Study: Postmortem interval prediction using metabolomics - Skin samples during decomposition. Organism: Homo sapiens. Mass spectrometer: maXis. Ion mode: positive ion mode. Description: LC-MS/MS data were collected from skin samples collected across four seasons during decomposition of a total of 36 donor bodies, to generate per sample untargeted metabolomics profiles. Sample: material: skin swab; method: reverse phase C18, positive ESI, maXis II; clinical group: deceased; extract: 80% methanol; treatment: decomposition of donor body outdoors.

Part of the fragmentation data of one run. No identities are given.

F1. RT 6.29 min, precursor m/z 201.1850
ProductMz|abundance (%)
95.0866|100
182.1162|66
90.0611|65
109.1110|59
89.0502|57
159.1419|51
103.0751|49
117.0925|49
97.9858|48
154.0412|31

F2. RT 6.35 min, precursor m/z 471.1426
ProductMz|abundance (%)
471.1369|100
469.3442|22
452.3596|18
451.3570|14
468.4000|13
89.0570|12
251.0553|11
155.1060|10
291.2289|10
261.0960|9
149.0500|8
127.1377|8
240.1511|8
321.1357|7
263.2346|7
284.1848|7
91.0532|7
233.0617|7

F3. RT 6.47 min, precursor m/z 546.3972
ProductMz|abundance (%)
337.1075|100
546.3925|59
529.3751|30
233.0788|22
530.3827|18
221.1466|16
291.2357|14
133.0884|14
177.1089|12
315.1873|12
338.1128|11
89.0520|11
361.2075|11
371.2427|11
164.1151|10
147.0727|10
199.1277|10
305.1567|10

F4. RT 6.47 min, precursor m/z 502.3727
ProductMz|abundance (%)
502.3713|100
485.3376|68
133.0841|51
486.3523|50
177.1033|47
359.2151|35
291.2350|33
209.1178|32
165.0767|23
247.2068|21
131.0609|19
95.0516|18
274.2201|18
292.2376|17
294.2769|17
111.1158|16
251.0773|16
145.0841|15

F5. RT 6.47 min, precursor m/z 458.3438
ProductMz|abundance (%)
441.3227|100
315.1848|34
458.3406|24
442.3291|23
133.0866|19
165.0925|13
413.3353|13
291.2280|12
155.0727|10
209.1134|8
191.0422|7
207.1841|7
316.1903|7
217.1155|6
389.2069|6
411.2952|6
96.0939|6
415.3301|6

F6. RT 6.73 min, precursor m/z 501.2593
ProductMz|abundance (%)
501.2580|100
445.2012|12
115.0683|11
445.1676|9
202.0234|8
109.1036|7
260.1821|7
170.0834|6
191.0813|6
297.1021|6
444.3310|6
339.0804|6
85.0813|6
203.7587|6
184.1041|6
215.0196|6
400.2871|6
167.0931|5

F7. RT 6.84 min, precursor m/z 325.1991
ProductMz|abundance (%)
325.2007|100
186.2187|4
248.2512|3
267.1258|2
306.0976|2
125.1577|2
283.2601|1
200.1261|1
323.3294|1
86.0590|1
287.0512|1
323.2655|1
301.2275|1
198.1894|1
297.1721|1
305.2606|1

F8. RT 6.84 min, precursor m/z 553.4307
ProductMz|abundance (%)
133.0845|100
553.4240|94
177.1129|68
371.2271|54
315.2902|30
89.0592|21
271.2668|16
271.2346|12
265.1600|11
283.1831|10
85.1031|10
309.1727|10
183.1878|10
327.1976|10
221.1347|9
272.2649|9
372.2142|8
111.1135|8

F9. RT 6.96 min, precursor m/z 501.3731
ProductMz|abundance (%)
501.3740|100
498.2745|24
499.2819|12
191.1790|6
117.0969|6
261.1108|5
225.1105|5
255.1209|4
499.3359|4
262.1954|4
499.1576|4
371.2439|4
207.1381|3
291.1809|3
95.0562|3
427.3064|3
497.3844|3
355.1496|3

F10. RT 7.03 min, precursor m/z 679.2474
ProductMz|abundance (%)
365.1360|100
677.4777|52
337.1036|50
366.1357|21
338.1091|14
366.0918|7
365.0499|5

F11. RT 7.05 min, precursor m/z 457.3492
ProductMz|abundance (%)
457.3460|100
325.3005|4
239.1994|4
455.3748|3
253.0668|3
147.0802|3
327.1469|3
441.3474|3
438.3285|3
437.3348|3
121.0691|3
161.0603|2
173.1348|2
189.1714|2
410.3379|2
455.3337|2
352.3603|2
353.1942|2

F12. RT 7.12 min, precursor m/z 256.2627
ProductMz|abundance (%)
123.1112|100
177.1612|93
178.1661|87
164.0769|76
163.0722|74
186.1372|59
237.2219|50
117.0946|49
181.1595|16

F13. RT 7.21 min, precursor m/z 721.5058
ProductMz|abundance (%)
721.5022|100
337.1117|8
718.5576|6
717.5827|4
309.1696|4
265.1486|4
451.2001|4
717.4725|4
506.3588|3
261.0970|3
415.2409|3
540.4225|3
365.1305|3
609.3555|3
391.3348|3
718.4856|3
419.2267|3
719.4651|3

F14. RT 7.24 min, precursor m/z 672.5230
ProductMz|abundance (%)
113.1320|100
177.1118|93
247.1675|89
655.4865|82
208.0937|81
175.1333|73
178.1177|73
89.0594|71
197.2256|67
117.1024|64
395.2292|64
91.0645|63
349.2538|61
133.0888|60
357.3116|59
212.1111|58
483.2723|55
205.1199|52

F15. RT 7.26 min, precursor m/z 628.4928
ProductMz|abundance (%)
628.4941|100
325.2031|26
611.4752|19
133.0882|15
89.0364|7
221.1495|7
177.1026|7
326.2023|6
278.0937|6
339.0656|5
415.2316|5
612.4188|5
259.1978|5
289.2079|5
135.1016|5
261.2611|4
277.2199|4
177.1245|4

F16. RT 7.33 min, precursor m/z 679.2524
ProductMz|abundance (%)
365.1361|100
337.1052|55
366.1400|20
338.1052|6

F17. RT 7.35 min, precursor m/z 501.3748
ProductMz|abundance (%)
501.3743|100
499.3395|11
261.1061|8
159.1170|7
187.1106|6
499.2575|6
140.0773|6
484.3757|6
189.1090|6
499.2924|6
498.2808|5
262.1219|5
297.1003|5
371.2422|5
342.3156|5
205.1955|5
483.3686|5
213.1654|5

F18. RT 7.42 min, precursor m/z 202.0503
ProductMz|abundance (%)
183.0978|100
109.8537|78

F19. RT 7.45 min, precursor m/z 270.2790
ProductMz|abundance (%)
270.2762|100
111.1143|10
207.1431|8
251.2409|8
177.1646|8
210.1893|7
97.1066|7
229.1215|6
179.1149|6
251.1623|6
224.1597|6
157.1100|5
140.1150|4
230.9782|2
225.2131|2
180.1110|2

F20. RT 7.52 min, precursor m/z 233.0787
ProductMz|abundance (%)
233.0799|100
233.0390|12
233.1596|8
232.9618|2
232.0919|2
233.2018|2

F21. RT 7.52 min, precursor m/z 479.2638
ProductMz|abundance (%)
479.2593|100
423.1960|23
175.1604|6
309.3018|6
283.1648|5
203.1431|5
291.2075|5
477.3073|5
221.1054|5
109.1039|5
427.3299|5
440.3155|5
187.0782|5
459.3392|5
215.0146|4
272.2679|4
163.1198|4
80.9504|4

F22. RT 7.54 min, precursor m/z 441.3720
ProductMz|abundance (%)
405.3570|100
424.3673|97
423.3586|80
175.1521|63
233.0798|60
425.3253|57
217.1984|53
233.0574|44
235.1647|42
171.1227|41
345.2779|40
177.1642|38
231.2098|38
239.1774|38
201.1676|37
203.1798|36
219.1506|36
259.2061|35

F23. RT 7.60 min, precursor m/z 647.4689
ProductMz|abundance (%)
337.1029|100
647.4669|84
645.4459|14
321.2479|10
430.3680|10
228.1850|9
355.2383|9
547.3060|9
550.3552|9
373.3054|8
625.4040|8
250.1115|8
351.2055|8
323.1342|8
133.0876|8
337.1634|8
337.6570|8
515.2164|8

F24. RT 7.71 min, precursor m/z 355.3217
ProductMz|abundance (%)
355.3234|100
125.1245|61
219.2042|57
237.1409|56
332.2906|56
331.3029|54
97.0987|52
255.2236|49
222.0349|41
171.1399|36
296.2823|36
319.2209|36
309.2926|35
337.3180|28
340.2849|25
203.0686|22
211.1295|10

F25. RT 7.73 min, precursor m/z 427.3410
ProductMz|abundance (%)
427.3455|100
425.3292|37
425.3685|24
191.1852|24
261.2605|16
161.1360|14
191.1093|14
149.0614|14
280.2393|14
154.0938|13
409.3478|13
259.2134|12
109.0693|12
287.2004|12
183.1122|12
221.1611|12
245.2349|12
181.0913|11

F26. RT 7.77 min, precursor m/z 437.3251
ProductMz|abundance (%)
437.3244|100
324.2797|10
139.1538|4
107.0849|4
219.2065|4
417.3372|4
422.3896|4
435.2600|4
261.2622|4
127.0706|4
167.1160|4
249.1862|3
339.3179|3
310.2598|3
175.1453|3
423.2997|3
283.2701|3
285.1879|3

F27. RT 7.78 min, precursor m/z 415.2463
ProductMz|abundance (%)
415.2419|100
413.3297|20
395.3785|16
309.2882|16
133.0676|13
133.0841|13
125.0963|12
309.2509|11
95.0934|11
309.2291|11
99.0791|10
310.2631|10
220.1997|10
135.1152|10
333.2880|9
133.1081|9
151.1121|8
240.1708|8

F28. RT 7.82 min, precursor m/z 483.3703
ProductMz|abundance (%)
481.3523|100
483.3674|50
189.1073|24
481.2705|19
469.3463|17
445.3703|17
125.0982|16
465.3533|15
201.1631|14
189.1264|14
411.2780|13
465.3917|13
239.2399|13
247.2343|13
275.1281|13
137.0664|11
205.0860|11
466.3888|11

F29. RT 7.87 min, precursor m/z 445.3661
ProductMz|abundance (%)
261.1776|100
443.3623|94
95.0492|91
315.0710|91
389.1694|87
425.3653|87
111.0794|81
428.3573|76
95.0900|72
217.1243|71
387.3259|70
101.0618|69
121.1006|68
241.1567|65
443.3320|62
367.3358|60
311.2501|59
223.1050|58

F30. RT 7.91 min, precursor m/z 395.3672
ProductMz|abundance (%)
105.0714|100
159.1215|56
175.1501|50
177.1677|47
125.1216|46
393.2960|46
284.3123|42
241.1997|41
189.1563|40
95.0858|39
93.0735|38
173.1355|38
393.1914|37
124.1214|36
135.1242|36
269.2219|35
147.1133|34
256.2950|33

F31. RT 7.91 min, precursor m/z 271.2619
ProductMz|abundance (%)
271.2584|100
228.1983|11
177.1406|9
135.0979|8
211.2332|7
191.1890|6

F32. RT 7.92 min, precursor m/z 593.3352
ProductMz|abundance (%)
593.3359|100
179.1285|32
591.3535|30
591.2996|29
109.1066|24
297.2408|24
93.0633|23
217.1507|22
417.1697|21
149.0335|20
175.1062|20
308.0093|17
293.2444|17
163.1496|17
515.3506|17
336.1772|16
295.2072|16
339.1729|15

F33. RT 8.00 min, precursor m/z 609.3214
ProductMz|abundance (%)
607.3364|100
607.2959|56
609.3168|54
295.2333|30
553.2026|27
299.1796|27
185.0964|26
171.0261|25
398.6872|25
381.1207|25
209.1238|24
217.1629|23
246.1993|23
607.2414|23
477.3557|23
171.0529|20
202.1621|20
91.0496|19

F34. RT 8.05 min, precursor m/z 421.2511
ProductMz|abundance (%)
180.9777|100
164.1469|76
303.2249|76
135.0865|65
240.2416|61
353.3041|58
309.1215|57
196.9702|56
406.3676|56
339.1677|54
133.0844|53
289.2814|53
311.2299|53
269.2139|52
401.3210|52
311.1306|49
403.3783|49
231.2142|47

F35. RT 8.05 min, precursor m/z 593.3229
ProductMz|abundance (%)
575.4563|100
295.2200|80
169.0540|50
133.0848|48
443.2487|40
319.0554|39
261.1138|38
411.3994|35
496.4607|35
235.1536|34
434.7024|34
590.4138|34
208.2109|33
389.2238|31
233.1451|30
353.3030|30
590.3918|30
591.2517|30

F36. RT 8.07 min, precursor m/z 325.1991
ProductMz|abundance (%)
325.1955|100
263.2588|6
187.0949|5
157.0952|5
196.1005|4
116.8684|3
244.9354|3
248.7800|3
227.1783|2

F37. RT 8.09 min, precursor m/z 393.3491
ProductMz|abundance (%)
139.1478|100
95.0778|85
135.1170|75
255.1991|64
157.0997|62
124.1152|60
133.0996|60
81.0661|58
145.0892|58
176.1016|58
159.1135|54
189.1703|54
159.1003|52
243.1761|50
161.1335|50
245.2312|48
173.1299|45
287.2341|44

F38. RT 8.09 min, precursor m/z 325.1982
ProductMz|abundance (%)
325.1960|100
213.0592|5
97.0988|3
323.2513|3
179.1370|3

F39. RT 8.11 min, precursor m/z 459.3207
ProductMz|abundance (%)
459.3215|100
189.1623|10
457.3619|10
439.3614|7
191.1123|6
240.1483|5
237.1884|5
170.1011|5
235.1592|5
195.1278|5
301.2146|5
275.1987|4
135.1184|4
178.9905|4
218.2038|4
441.3078|4
243.1802|4
371.2916|4

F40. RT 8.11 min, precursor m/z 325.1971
ProductMz|abundance (%)
325.1983|100
267.1291|6
285.2685|5
213.0338|5
323.2084|5
185.9489|4
111.0826|4
323.2423|4
187.1088|3
269.0708|3
85.1139|2

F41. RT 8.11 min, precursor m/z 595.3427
ProductMz|abundance (%)
595.3484|100
539.2861|13
593.3138|6
593.4749|5
245.1515|5
577.4535|4
321.2077|4
466.8269|4
372.1713|4
593.4066|4
273.1442|3
203.1798|3
465.1985|3
578.4027|3
437.3531|3
580.4949|3
592.4396|3
593.2354|3

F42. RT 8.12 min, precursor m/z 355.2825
ProductMz|abundance (%)
355.2773|100
313.2907|28
163.1399|24
353.2693|24
353.2982|24
195.1335|18
247.1293|15
303.2616|14
335.2545|14
148.0952|13
227.1773|9
350.3202|8
294.9908|6
310.1756|6
259.9319|4

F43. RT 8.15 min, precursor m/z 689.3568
ProductMz|abundance (%)
117.0896|100
447.2763|82
101.0861|73
233.1724|66
313.2097|54
175.1395|51
99.0804|50
273.1890|48
349.2572|47
505.3102|44
679.4574|43
371.2485|42
233.0880|38
291.1684|35
389.2270|32
389.2595|32
465.3420|32
302.2166|30

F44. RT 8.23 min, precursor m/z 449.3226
ProductMz|abundance (%)
188.1248|100
127.0058|82
89.0251|73
235.0958|66
395.3065|66
415.3057|63
416.3104|63
446.3787|61
215.1805|59
415.3566|59
447.3344|59
228.9177|57
393.1715|57
189.1036|54
427.1714|52
209.1396|51
433.3951|51
385.3123|49

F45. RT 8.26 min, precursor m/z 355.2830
ProductMz|abundance (%)
355.2822|100
145.0909|24
240.0643|23
299.2563|22
297.2727|21
353.2738|18
117.0643|15
175.1371|14
276.2606|12
331.1639|11
243.2055|11
222.0708|10
338.3450|10
350.6753|6

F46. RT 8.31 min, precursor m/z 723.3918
ProductMz|abundance (%)
723.3835|100
621.3207|42
337.1080|30
117.0893|29
593.2796|23
159.1364|21
621.3981|17
593.3242|17
87.0481|14
215.1853|14
160.9951|13
429.2598|13
519.1562|13
247.1247|13
622.3192|13
175.1364|13
184.9959|13
485.3486|13

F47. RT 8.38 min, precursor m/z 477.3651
ProductMz|abundance (%)
337.1300|100
323.1592|89
475.3949|88
307.1744|71
235.1543|70
113.0611|67
337.0976|67
422.3047|67
311.2775|64
459.4237|64
475.3191|64
321.2063|56
143.1125|47
460.4242|42
426.7475|30
458.4047|27
458.8687|27
455.3416|23

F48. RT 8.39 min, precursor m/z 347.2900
ProductMz|abundance (%)
347.2903|100
155.1720|12
195.1391|9
331.3336|9
209.1156|7
331.2852|7
345.1838|6

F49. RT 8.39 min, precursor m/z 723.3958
ProductMz|abundance (%)
723.3907|100
337.1026|25
175.1314|24
117.0905|16
505.3309|15
667.3136|12
621.3856|12
679.4521|11
721.3433|11
563.3833|10
389.2520|10
99.0821|9
337.0642|8
447.2679|8
721.4104|8
115.0785|7
175.0915|7
117.0700|7

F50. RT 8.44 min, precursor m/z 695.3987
ProductMz|abundance (%)
695.3903|100
338.3470|18
317.1421|18
176.1289|15
338.3130|14
173.1177|13
693.4611|13
447.1793|13
565.2668|13
303.1471|12
172.0108|12
252.1458|12
265.0604|12
233.1584|11
261.2094|11
291.0743|11
268.2625|11
551.2793|11

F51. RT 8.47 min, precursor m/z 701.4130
ProductMz|abundance (%)
613.3431|100
249.0025|85
297.0176|66
315.0319|55
537.2664|55
611.3133|55
295.0092|54
239.0194|51
497.2802|50
525.2755|50
218.9894|48
221.0134|44
423.2023|44
87.0466|42
611.3560|42
223.0208|40
255.0151|40
367.1437|40

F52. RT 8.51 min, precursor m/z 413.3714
ProductMz|abundance (%)
395.3736|100
393.3422|78
213.1617|66
250.1753|49
205.1632|47
266.2380|45
411.3142|44
411.3692|44
161.1188|43
273.2269|43
395.3228|41
97.0769|39
255.1910|39
203.1502|37
201.1445|35
219.1727|35
298.2878|34
119.0827|33

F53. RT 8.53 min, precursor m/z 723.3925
ProductMz|abundance (%)
723.3914|100
721.4124|29
721.4940|23
196.1420|21
277.1291|14
607.4304|14
405.1681|14
412.2731|14
203.1428|13
385.2374|13
515.3215|13
419.1882|13
239.1361|12
423.1289|12
334.9989|12
641.5143|12
569.3966|12
181.1192|12

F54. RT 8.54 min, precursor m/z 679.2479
ProductMz|abundance (%)
365.1262|100
337.1036|98
366.1335|29
677.4789|19
337.0484|16
233.1748|15
244.1614|14
338.0970|14
173.1259|13
157.1218|12
101.0950|12
338.1165|12
366.0664|11
117.0937|10
447.2849|10
597.9541|9
663.4549|9
365.0668|8

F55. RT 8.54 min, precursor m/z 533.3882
ProductMz|abundance (%)
411.3765|100
317.2435|99
163.1450|95
531.3846|81
516.4834|78
310.1719|75
311.2990|72
149.0190|67
249.1121|66
366.3208|65
96.0855|59
531.4126|59
469.3314|57
168.8508|55
175.0912|54
276.0382|53
531.3292|48
239.1518|45

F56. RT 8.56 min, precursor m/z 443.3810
ProductMz|abundance (%)
441.3637|100
123.1124|65
207.2209|54
202.9754|49
424.3669|47
441.1648|47
405.3484|44
177.1672|42
425.3473|42
315.0972|40
390.1566|40
263.2361|39
95.0826|38
271.2471|36
276.2784|36
368.3107|35
230.1882|32
441.3012|32

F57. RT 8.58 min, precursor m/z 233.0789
ProductMz|abundance (%)
233.0785|100
233.0511|37
233.0131|7
233.1789|2

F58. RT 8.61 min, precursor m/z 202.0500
ProductMz|abundance (%)
106.0513|100

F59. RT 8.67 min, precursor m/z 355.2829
ProductMz|abundance (%)
355.2790|100
83.0901|21
222.0147|20
284.2162|15
353.2807|15
100.0573|14
300.2086|13
321.3205|12
125.1142|11
353.3174|6
331.7166|6
282.7317|5

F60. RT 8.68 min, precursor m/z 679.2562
ProductMz|abundance (%)
365.1329|100
366.1374|23
337.1100|20
677.4719|11
365.0553|8
337.0564|8
675.4952|7
333.3130|7
338.0923|7
619.3480|7
642.6055|7
239.2257|7
389.2387|6
233.1811|6
175.1328|6
335.2210|6
121.1035|6
677.4047|6
